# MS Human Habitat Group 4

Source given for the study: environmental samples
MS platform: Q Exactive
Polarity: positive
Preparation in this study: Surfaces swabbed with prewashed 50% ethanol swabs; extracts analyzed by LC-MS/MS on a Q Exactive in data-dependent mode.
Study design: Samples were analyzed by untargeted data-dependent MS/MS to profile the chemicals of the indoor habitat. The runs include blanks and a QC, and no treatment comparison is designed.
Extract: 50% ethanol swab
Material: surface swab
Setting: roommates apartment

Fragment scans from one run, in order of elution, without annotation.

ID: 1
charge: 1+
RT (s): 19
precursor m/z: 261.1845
116.0543 | 39
149.0234 | 278
163.1144 | 27
205.1246 | 87
261.1845 | 1000

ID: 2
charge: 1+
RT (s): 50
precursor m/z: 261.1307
86.0969 | 152
146.1174 | 42
261.1305 | 1000

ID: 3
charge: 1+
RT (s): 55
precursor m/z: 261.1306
86.0969 | 119
146.1174 | 47
261.1306 | 1000

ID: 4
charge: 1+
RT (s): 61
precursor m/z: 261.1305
86.0969 | 175
146.1174 | 99
261.1306 | 1000

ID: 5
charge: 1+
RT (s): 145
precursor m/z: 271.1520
97.0652 | 46
99.0445 | 50
107.0869 | 27
123.0806 | 28
135.0803 | 32
141.0909 | 28
165.0721 | 28
175.1114 | 30
183.0831 | 30
193.1223 | 46
211.0752 | 50
217.1220 | 29
235.1367 | 37
271.1513 | 1000

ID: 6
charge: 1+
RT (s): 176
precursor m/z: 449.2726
86.0970 | 20
87.0454 | 6
89.0602 | 19
99.0455 | 7
109.0652 | 5
133.0858 | 10
388.2377 | 6
449.2721 | 1000

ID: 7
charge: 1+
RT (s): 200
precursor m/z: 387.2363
81.0704 | 23
89.0602 | 26
95.0860 | 22
97.0662 | 22
99.0444 | 37
107.0858 | 30
109.0650 | 22
111.0808 | 26
125.0977 | 29
135.0806 | 24
137.0597 | 35
167.0704 | 32
181.0497 | 29
387.2353 | 1000

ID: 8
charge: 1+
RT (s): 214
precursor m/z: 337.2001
81.0705 | 33
95.0506 | 31
95.0860 | 35
99.0445 | 30
107.0871 | 31
109.0650 | 36
113.0601 | 28
123.0820 | 34
125.0962 | 35
153.0910 | 27
167.0703 | 35
219.1153 | 29
319.1947 | 44
337.1978 | 1000

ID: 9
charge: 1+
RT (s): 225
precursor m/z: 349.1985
81.0704 | 51
93.0705 | 61
95.0859 | 55
99.0445 | 89
101.0601 | 64
107.0858 | 64
109.0652 | 61
119.0858 | 54
123.0806 | 70
125.0963 | 96
133.1013 | 54
149.0981 | 62
333.2113 | 80
349.1987 | 1000

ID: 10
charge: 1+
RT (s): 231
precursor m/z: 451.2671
81.0712 | 52
89.0602 | 80
99.0445 | 68
107.0859 | 54
117.0915 | 51
123.0807 | 50
125.0977 | 67
133.0859 | 55
137.0598 | 54
209.0781 | 48
235.0940 | 46
309.1667 | 78
433.2571 | 89
451.2680 | 1000

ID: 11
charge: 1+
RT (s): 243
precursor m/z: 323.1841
81.0705 | 342
93.0705 | 328
95.0494 | 310
95.0860 | 423
99.0445 | 299
99.0809 | 283
107.0858 | 482
109.0662 | 319
135.0805 | 310
149.0960 | 265
153.0911 | 370
160.1117 | 401
167.1067 | 318
323.1830 | 1000

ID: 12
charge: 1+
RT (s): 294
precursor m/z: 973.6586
268.2631 | 1000
269.2663 | 186
371.3263 | 123
372.3296 | 32

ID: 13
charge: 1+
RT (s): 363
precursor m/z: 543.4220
89.0601 | 11
543.4227 | 1000

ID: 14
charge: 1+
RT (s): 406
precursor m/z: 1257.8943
115.1124 | 32
116.1155 | 18
117.0917 | 34
132.0836 | 18
157.1350 | 20
173.1536 | 49
174.1582 | 30
220.1577 | 20
225.7578 | 20
351.8496 | 18
607.3718 | 20
890.4340 | 23
1068.5231 | 20
1257.8987 | 1000
